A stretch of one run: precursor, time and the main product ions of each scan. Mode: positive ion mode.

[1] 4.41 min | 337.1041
mz_array = { 337.1047, 296.2563, 297.2609, 149.0725, 296.1539, 237.1088, 79.0616 };
intensity_array = { 100, 48, 11, 10, 8, 5, 5 };

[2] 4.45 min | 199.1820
mz_array = { 128.9509, 146.9614, 199.1808, 158.9616, 135.9455, 100.0762, 153.9559, 176.9720, 88.9690, 125.0027, 114.9718, 125.9626, 90.9490, 83.0869, 107.9517, 81.0711, 155.9765, 140.0477 };
intensity_array = { 100, 90, 50, 43, 30, 30, 30, 20, 17, 16, 15, 12, 10, 9, 9, 9, 8, 7 };

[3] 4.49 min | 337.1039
mz_array = { 337.1052, 296.1526, 149.0727, 318.6555, 215.9185, 86.8697 };
intensity_array = { 100, 10, 8, 7, 6, 6 };

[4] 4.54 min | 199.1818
mz_array = { 128.9509, 146.9612, 199.1805, 158.9612, 135.9454, 100.0761, 153.9558, 176.9743, 125.0025, 114.9717, 88.9689, 125.9626, 107.9519, 95.0869, 106.9935, 83.0869, 148.9784, 158.0038 };
intensity_array = { 100, 76, 44, 38, 30, 30, 25, 19, 16, 13, 13, 9, 8, 8, 7, 7, 6, 6 };

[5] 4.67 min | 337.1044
mz_array = { 337.1052, 149.0730, 296.1536, 319.1937, 121.0566, 80.9487, 84.8799 };
intensity_array = { 100, 32, 11, 7, 7, 6, 6 };

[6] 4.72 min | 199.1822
mz_array = { 128.9509, 146.9613, 199.1808, 158.9614, 100.0761, 135.9455, 153.9559, 176.9723, 125.0029, 88.9688, 125.9614, 114.9719, 111.1183, 107.9517, 155.9764, 114.0562, 83.0866, 158.0038, 81.0706, 177.9580, 140.0481, 90.9491 };
intensity_array = { 100, 75, 50, 42, 33, 33, 29, 19, 18, 15, 14, 13, 9, 8, 8, 7, 7, 7, 5, 4, 4, 4 };

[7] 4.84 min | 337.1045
mz_array = { 337.1042, 149.0726, 296.1539, 319.1940, 135.1180, 209.1563, 198.9594, 317.8902, 293.1234, 128.0093 };
intensity_array = { 100, 25, 23, 9, 7, 7, 6, 6, 6, 6 };

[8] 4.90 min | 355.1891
mz_array = { 355.1896, 90.9771, 308.8990, 299.1328, 220.9378, 164.0844, 309.9036, 193.1251, 213.1442, 288.9251, 95.0868, 300.1367, 158.9652, 276.8757, 218.8707, 331.9170, 182.9461, 231.1469, 191.1086, 146.0824 };
intensity_array = { 100, 74, 49, 36, 34, 13, 12, 11, 11, 9, 9, 9, 8, 8, 7, 7, 6, 6, 6, 6 };

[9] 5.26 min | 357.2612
mz_array = { 357.2607, 317.2055, 311.2038, 313.2189, 316.1970, 318.2138, 109.1026, 315.1929, 239.1851, 95.0867, 313.1868, 107.0868, 282.2836, 259.7351, 244.0348 };
intensity_array = { 100, 9, 4, 3, 1, 1, 1, 1, 1, 1, 1, 1, 1, 1, 1 };

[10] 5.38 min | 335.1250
mz_array = { 335.1252, 289.2159, 127.0755, 201.1637, 290.2193, 271.2050, 83.0498, 291.2304, 215.1827, 145.1033, 91.0554, 81.0710, 272.2113, 291.1286, 202.1691, 89.0607, 95.0865, 253.1989, 135.1178 };
intensity_array = { 100, 28, 9, 8, 8, 5, 4, 4, 3, 2, 2, 2, 2, 1, 1, 1, 1, 1, 1 };

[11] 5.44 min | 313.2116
mz_array = { 313.2131, 91.0547, 149.0234, 92.0580, 149.0598, 150.0287, 274.0520 };
intensity_array = { 100, 86, 40, 9, 7, 5, 4 };

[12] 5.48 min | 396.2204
mz_array = { 337.1822, 355.1927, 335.1664, 338.1853, 356.1951, 309.1511, 327.1622, 373.1890, 336.1765, 353.1767, 379.3138, 121.0648, 189.0057, 89.0602, 333.1570, 307.1339, 378.2160 };
intensity_array = { 100, 86, 29, 25, 20, 15, 13, 7, 7, 6, 6, 5, 5, 5, 4, 4, 4 };

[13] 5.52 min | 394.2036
mz_array = { 371.1878, 337.1820, 353.1837, 355.1930, 372.1905, 351.1614, 309.1509, 327.1617, 335.1727, 373.1914, 354.1877, 369.1725, 89.0610 };
intensity_array = { 100, 32, 32, 27, 27, 12, 11, 11, 11, 9, 7, 7, 4 };

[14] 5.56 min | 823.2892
mz_array = { 823.2928, 89.0610, 733.3071, 117.0918, 133.0878, 401.1000, 623.5049, 420.3931 };
intensity_array = { 100, 26, 9, 8, 7, 6, 6, 6 };

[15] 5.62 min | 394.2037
mz_array = { 353.1765, 371.1874, 335.1661, 195.1227, 89.0602, 354.1804, 133.0862, 349.2366, 372.1982, 355.1895, 309.1524, 329.1766, 337.1815, 351.1683, 336.1758, 327.1673, 347.1940, 85.1025, 377.3328, 149.0251, 330.1859, 81.0712, 333.1551, 353.1370, 331.1830, 196.1280, 150.0278, 151.0298 };
intensity_array = { 100, 85, 60, 52, 41, 28, 23, 22, 22, 16, 16, 15, 15, 15, 13, 13, 12, 12, 10, 10, 9, 9, 7, 5, 5, 5, 5, 4 };

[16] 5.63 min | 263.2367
mz_array = { 95.0860, 81.0705, 83.0861, 247.2423, 135.1169, 109.1014, 97.1016, 245.2303, 121.1014, 149.1327, 93.0704, 123.1170, 107.0859, 163.1482, 111.1183, 137.1341, 177.1663, 194.1928, 180.1772, 85.1026, 246.2336, 151.1503, 133.1031, 166.1612, 147.1188, 79.0556, 152.1453, 97.0661 };
intensity_array = { 100, 83, 57, 56, 54, 53, 51, 47, 47, 33, 32, 32, 28, 22, 21, 19, 18, 17, 17, 17, 17, 16, 16, 15, 15, 15, 13, 13 };

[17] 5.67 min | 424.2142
mz_array = { 337.1821, 355.1927, 335.1665, 356.1958, 338.1852, 353.1771, 336.1678, 333.1507, 339.1844, 378.2086 };
intensity_array = { 100, 100, 33, 28, 28, 9, 8, 7, 4, 4 };

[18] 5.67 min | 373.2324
mz_array = { 327.2267, 90.9771, 328.2303, 373.2339, 329.2424 };
intensity_array = { 100, 67, 26, 23, 5 };

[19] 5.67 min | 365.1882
mz_array = { 319.1564, 301.1459, 299.1302, 281.1199, 320.1599, 321.1571, 303.1470, 302.1484, 279.1036, 173.0107, 189.0057, 337.1676, 283.1413, 297.1143, 342.1731, 177.0053, 339.1671, 174.9903, 324.1686, 303.2367, 282.1270, 300.1385, 95.0871, 116.9733, 344.1777, 325.2199 };
intensity_array = { 100, 94, 29, 23, 22, 18, 17, 17, 12, 11, 10, 9, 8, 8, 7, 7, 7, 7, 6, 6, 6, 5, 5, 5, 4, 4 };

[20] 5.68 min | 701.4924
mz_array = { 373.2322, 327.2266, 90.9771, 374.2356, 328.2303, 327.1901 };
intensity_array = { 100, 91, 50, 25, 20, 5 };

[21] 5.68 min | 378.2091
mz_array = { 337.1817, 355.1926, 335.1662, 338.1850, 356.1957, 336.1696, 332.2984, 353.1773, 333.1570, 89.0612, 129.0713, 250.0899, 259.1733, 85.1024, 232.0784, 133.0869, 339.1894, 189.0071 };
intensity_array = { 100, 94, 43, 27, 22, 14, 14, 12, 10, 9, 7, 6, 6, 5, 5, 5, 4, 4 };

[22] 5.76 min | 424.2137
mz_array = { 355.1926, 337.1818, 335.1656, 338.1855, 356.1953, 371.2923, 407.3222, 336.1763, 353.1833, 85.0773 };
intensity_array = { 100, 98, 32, 30, 22, 16, 11, 10, 9, 9 };

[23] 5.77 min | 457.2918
mz_array = { 457.2977, 315.1567, 234.9976, 95.0869, 347.1818, 135.1181, 183.1376, 206.0504 };
intensity_array = { 100, 23, 4, 4, 4, 3, 3, 3 };

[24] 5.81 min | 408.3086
mz_array = { 81.0191, 250.1775, 94.0268, 221.1746, 89.0601, 266.1727, 150.0889, 178.1203, 164.1048, 195.1233, 136.0734, 206.1511, 251.1804, 133.0860, 192.1358, 391.3421, 236.1625, 122.0577, 108.0424, 248.1627, 220.1706, 222.1827, 137.0825, 177.1145, 250.1534 };
intensity_array = { 100, 78, 40, 33, 28, 17, 17, 15, 14, 13, 13, 13, 12, 12, 12, 10, 9, 9, 9, 7, 5, 5, 4, 4, 4 };

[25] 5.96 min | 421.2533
mz_array = { 357.2081, 375.2170, 355.1995, 335.1736, 339.2031, 358.2191, 376.2291, 85.0771, 337.1871, 89.0611, 359.2138, 189.0069, 336.1732, 174.9912, 110.0722, 356.2032, 85.1021, 333.1548, 195.1245, 387.3298, 173.0121, 100.1134, 377.2209, 137.0963, 353.1841, 216.0932, 163.0998 };
intensity_array = { 100, 53, 26, 25, 23, 22, 20, 18, 18, 17, 16, 11, 9, 7, 7, 6, 6, 6, 6, 6, 5, 5, 5, 5, 5, 5, 4 };

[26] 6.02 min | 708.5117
mz_array = { 495.2655, 439.2032, 607.3896, 551.3290, 663.4529, 496.2695, 608.3940, 664.4580, 383.1412, 552.3319, 440.2045, 384.1496, 327.0839 };
intensity_array = { 100, 60, 46, 45, 44, 38, 31, 29, 24, 24, 20, 8, 8 };

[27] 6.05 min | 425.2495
mz_array = { 361.2053, 191.0012, 176.9876, 379.2224, 179.0010, 175.0082, 205.0197, 362.2145, 343.2003, 360.2196, 118.9688, 189.0241, 397.2326, 85.0771, 118.9810, 132.9967, 167.0565, 147.0128, 187.0079, 337.1851, 160.9912, 174.9926, 169.0335, 112.0883, 189.0081, 183.0491, 144.9969, 380.2249 };
intensity_array = { 100, 84, 82, 59, 45, 44, 37, 31, 30, 27, 27, 26, 24, 22, 20, 20, 14, 14, 14, 14, 13, 13, 13, 12, 11, 11, 10, 10 };

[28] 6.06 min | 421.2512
mz_array = { 357.2084, 375.2186, 358.2114, 355.1923, 337.1820, 335.1665, 339.1973, 359.2097, 376.2223, 377.2204, 189.0056, 174.9899, 353.1769, 177.0056, 341.1971, 338.1855, 356.2027, 336.1687, 173.0130, 340.2010, 393.2282 };
intensity_array = { 100, 52, 27, 23, 22, 18, 15, 14, 12, 11, 10, 8, 6, 5, 5, 5, 5, 4, 4, 4, 4 };

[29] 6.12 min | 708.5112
mz_array = { 495.2655, 439.2030, 551.3284, 607.3907, 496.2687, 663.4532, 664.4565, 608.3946, 552.3315, 383.1403, 440.2063, 327.0780, 384.1446, 497.2705, 665.4619, 609.3973 };
intensity_array = { 100, 49, 45, 42, 41, 40, 25, 25, 24, 22, 18, 7, 7, 7, 4, 4 };

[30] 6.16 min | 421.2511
mz_array = { 357.2083, 375.2185, 358.2119, 355.1924, 359.2094, 335.1657, 337.1823, 376.2213, 377.2198, 339.1964, 189.0059, 353.1850, 356.1976, 177.0064, 174.9901, 393.2367, 341.2060, 338.1909, 336.1762, 395.2364, 173.0134, 181.0542, 340.2068, 203.0234 };
intensity_array = { 100, 57, 28, 26, 24, 22, 19, 17, 15, 14, 14, 9, 8, 8, 8, 6, 6, 6, 5, 5, 5, 5, 5, 4 };

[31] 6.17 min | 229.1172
mz_array = { 188.1080, 147.0681, 187.0979, 188.0938, 189.1147, 148.0887, 147.0805, 106.0404, 149.0822, 110.0728, 165.9648, 190.1084, 161.0846, 130.9679, 122.0728, 163.0999, 134.0725, 202.1116, 212.0959, 121.9744, 107.0619, 214.1120, 148.0752, 95.0870, 124.0883, 173.0830, 163.9658, 206.1051 };
intensity_array = { 100, 41, 41, 22, 20, 18, 17, 17, 15, 14, 13, 13, 13, 11, 10, 9, 9, 8, 8, 8, 8, 8, 8, 7, 7, 5, 4, 4 };

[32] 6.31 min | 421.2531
mz_array = { 357.2084, 375.2177, 358.2108, 359.2157, 335.1723, 355.1988, 377.2266, 339.2015, 177.0070, 174.9915, 149.0246, 365.2487, 189.0068, 173.0127, 89.0611, 110.0723, 376.2272, 356.1982, 158.9958, 337.1836, 133.0877, 395.2379, 195.1257, 191.0221, 203.0232, 85.0774, 116.9733, 352.8038 };
intensity_array = { 100, 56, 29, 23, 22, 20, 18, 14, 10, 9, 8, 7, 7, 6, 6, 6, 6, 5, 5, 5, 5, 5, 5, 5, 5, 5, 5, 4 };

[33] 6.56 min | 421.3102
mz_array = { 421.3095, 365.2467, 366.2493, 309.1845, 357.2136, 375.2227, 365.2048, 337.1871, 110.0723, 310.1947, 85.0769, 174.9916 };
intensity_array = { 100, 15, 5, 4, 2, 1, 1, 1, 1, 1, 1, 1 };

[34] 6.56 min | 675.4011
mz_array = { 226.8996, 98.9845, 146.9336, 228.8985, 226.8788 };
intensity_array = { 100, 18, 17, 5, 5 };

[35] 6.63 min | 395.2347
mz_array = { 349.2400, 189.0081, 110.0724, 85.0772, 174.9914, 349.1975, 331.1817, 191.0227, 116.9727, 95.0868, 112.0881, 350.2421, 367.2031, 254.9622, 85.0658, 89.0612, 240.2793 };
intensity_array = { 100, 77, 37, 36, 33, 32, 30, 26, 25, 24, 23, 22, 22, 21, 21, 20, 18 };

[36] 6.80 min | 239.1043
mz_array = { 202.1086, 161.0821, 220.1192, 200.0927, 179.0930, 159.0665, 201.1030, 160.0760, 200.2032, 178.9619, 175.0995, 173.0838, 174.0785, 158.0722, 134.0724, 120.0565, 93.0457, 110.0724, 95.0865, 214.1105 };
intensity_array = { 100, 78, 75, 33, 23, 23, 15, 15, 14, 13, 10, 10, 7, 6, 6, 5, 5, 5, 5, 4 };

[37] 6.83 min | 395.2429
mz_array = { 395.2407, 349.2415, 331.1791, 189.0081, 349.1958, 174.9924, 110.0725, 350.2437, 177.0067, 91.9252, 116.9732, 191.0065, 333.1784, 85.0770, 173.0125, 351.1921, 175.9229, 89.0730, 350.1985, 131.0018 };
intensity_array = { 100, 36, 26, 16, 15, 15, 8, 8, 7, 6, 6, 5, 4, 4, 4, 4, 4, 4, 3, 3 };

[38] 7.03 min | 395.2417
mz_array = { 395.2405, 349.2408, 331.1775, 349.1940, 189.0085, 174.9928, 350.2438, 303.2314, 112.0885, 173.0120, 121.1024, 379.2677, 191.0042, 181.0544, 187.0289, 110.0722, 116.9732, 85.0772, 177.0074, 209.0852, 351.1869, 95.0867, 131.0013, 191.0241, 95.0320, 79.0496 };
intensity_array = { 100, 35, 21, 15, 14, 12, 12, 9, 6, 5, 4, 4, 4, 4, 4, 4, 4, 4, 3, 3, 3, 3, 3, 3, 3, 2 };

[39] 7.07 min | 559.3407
mz_array = { 279.0270, 222.9645, 335.0900, 280.0300, 204.9545, 223.9677, 95.0497, 128.9245, 281.0233, 278.9991, 149.0979, 127.0230, 224.9643 };
intensity_array = { 100, 69, 20, 16, 9, 7, 7, 6, 6, 6, 6, 5, 4 };

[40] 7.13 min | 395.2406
mz_array = { 395.2406, 349.2405, 331.1780, 349.1938, 174.9923, 303.2335, 189.0078, 173.0121, 177.0070, 367.2024, 350.2429, 333.1772, 112.0879, 158.9958, 187.0286, 110.0727, 313.1710, 116.9863, 332.1872, 203.0237, 160.9937, 351.8950, 88.0515, 128.0835, 109.1030 };
intensity_array = { 100, 36, 15, 12, 9, 8, 8, 6, 5, 5, 4, 4, 4, 3, 3, 3, 3, 3, 3, 3, 3, 2, 2, 2, 2 };

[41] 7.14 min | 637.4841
mz_array = { 619.4714, 233.1904, 620.4763, 563.4122, 349.2159, 295.1747, 433.2823, 564.4229, 234.1956, 191.1086, 219.1026, 177.1288, 451.2891, 351.2362, 591.4863, 296.1780, 377.2150, 395.2254, 621.4862, 406.3007, 273.1865, 592.4832, 237.1143, 349.1840, 452.2935, 275.1674, 237.0942, 201.1305 };
intensity_array = { 100, 68, 68, 30, 24, 23, 16, 12, 11, 11, 9, 9, 7, 7, 6, 6, 6, 5, 5, 5, 5, 5, 5, 5, 5, 4, 4, 4 };

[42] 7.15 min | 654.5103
mz_array = { 619.4711, 620.4727, 233.1901, 295.1743, 563.4183, 637.4942, 219.1047, 564.4169, 237.1142, 395.2281, 433.2789, 621.4811, 351.2358, 377.2168, 405.3081, 434.2820, 644.9241, 479.2534, 502.2728 };
intensity_array = { 100, 61, 45, 20, 17, 9, 7, 7, 7, 7, 7, 6, 6, 5, 4, 4, 4, 4, 4 };

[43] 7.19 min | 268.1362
mz_array = { 98.9846, 195.1228, 89.0611, 227.1071, 268.1374, 133.0875, 95.0872, 200.0961, 185.0031, 110.0725, 109.1021, 229.1210, 81.0711, 223.1195, 228.2341, 155.0484, 251.2041, 85.1024, 188.0956, 199.1140, 97.1023, 213.1293, 186.0777, 161.0833, 205.1090, 83.0866, 202.1126, 141.0123 };
intensity_array = { 100, 67, 35, 31, 26, 26, 24, 24, 22, 21, 19, 14, 13, 12, 10, 10, 10, 10, 9, 9, 8, 7, 7, 7, 7, 7, 6, 6 };

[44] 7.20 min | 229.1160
mz_array = { 188.1081, 187.0978, 147.0682, 147.0806, 189.1141, 149.0822, 110.0728, 148.0885, 106.0404, 161.0823, 190.1079, 165.9630, 130.9681, 107.0618, 122.0729, 214.1119, 109.0774, 163.0996, 120.0570, 165.0105, 173.0842, 95.0618, 121.9743, 191.1190, 146.0729, 202.1117, 165.0917, 136.0883 };
intensity_array = { 100, 34, 34, 18, 15, 14, 13, 12, 10, 9, 9, 7, 6, 6, 6, 6, 5, 5, 5, 5, 5, 5, 5, 5, 5, 5, 5, 5 };

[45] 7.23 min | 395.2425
mz_array = { 395.2402, 349.2413, 331.1774, 349.1943, 303.2343, 350.2436, 174.9923, 177.0082, 189.0082, 116.9856, 158.9967, 173.0128, 333.1778, 350.2013, 175.0069, 110.0726, 145.0171, 97.1018, 287.2054, 85.0772, 116.9729, 112.0881, 379.3144, 206.9310, 176.9933, 199.0280, 191.0032, 152.8493 };
intensity_array = { 100, 40, 15, 12, 12, 11, 11, 10, 9, 4, 4, 4, 4, 4, 3, 3, 3, 3, 3, 2, 2, 2, 2, 2, 2, 2, 2, 2 };

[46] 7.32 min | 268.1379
mz_array = { 98.9846, 195.1229, 268.1345, 89.0610, 223.1214, 185.0032, 147.0682, 133.0876, 83.0868, 95.0867, 188.0949, 199.1135, 200.0945, 109.1024, 213.1298, 228.2350, 157.0079, 186.0790, 227.1082, 81.0712, 241.1231, 110.0724, 161.0838, 120.0565, 187.1001, 134.0733, 251.2030, 202.1112 };
intensity_array = { 100, 75, 33, 33, 32, 28, 27, 26, 13, 13, 12, 12, 12, 12, 11, 11, 11, 11, 11, 10, 10, 10, 9, 9, 9, 9, 9, 9 };

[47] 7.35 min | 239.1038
mz_array = { 202.1086, 161.0821, 220.1192, 200.0926, 179.0927, 159.0663, 178.9596, 160.0759, 142.1605, 120.0572, 201.1030, 214.1110, 122.0729, 134.0727, 173.0843, 175.1001, 158.9649, 110.0723, 111.0805, 163.0998, 95.0616, 187.0997, 199.1000, 135.0687, 97.0773 };
intensity_array = { 100, 79, 67, 42, 28, 23, 15, 13, 12, 12, 11, 11, 10, 9, 9, 9, 5, 5, 5, 5, 5, 4, 4, 4, 4 };

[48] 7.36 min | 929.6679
mz_array = { 929.6696, 584.0361, 847.0099, 540.4233, 463.2923, 184.0776, 326.2458, 334.1376, 227.2692, 153.0304 };
intensity_array = { 100, 3, 3, 3, 3, 3, 3, 3, 3, 2 };

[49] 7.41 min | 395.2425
mz_array = { 395.2400, 349.2409, 349.1937, 350.2438, 303.2340, 90.9780, 331.1819, 174.9928, 189.0069, 158.9655, 85.0772, 379.3183, 206.1205, 112.0879, 333.1771, 350.2030, 164.0851, 354.8762, 201.0099, 200.9899, 107.9676, 114.1347, 138.8992, 96.9499 };
intensity_array = { 100, 40, 12, 12, 11, 9, 9, 9, 7, 5, 5, 5, 4, 3, 3, 3, 3, 3, 2, 2, 2, 2, 2, 2 };

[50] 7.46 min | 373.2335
mz_array = { 327.2272, 90.9771, 373.2377, 328.2298, 327.1934, 91.9255 };
intensity_array = { 100, 62, 32, 26, 8, 7 };

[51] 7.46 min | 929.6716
mz_array = { 929.6651, 744.3531, 688.2014, 633.2002, 91.0584, 104.0311, 257.8243, 76.8802, 89.0417 };
intensity_array = { 100, 4, 3, 3, 3, 3, 3, 2, 2 };

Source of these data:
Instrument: Q Exactive
Run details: run type: blank
Data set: MS Human Habitat Group 4
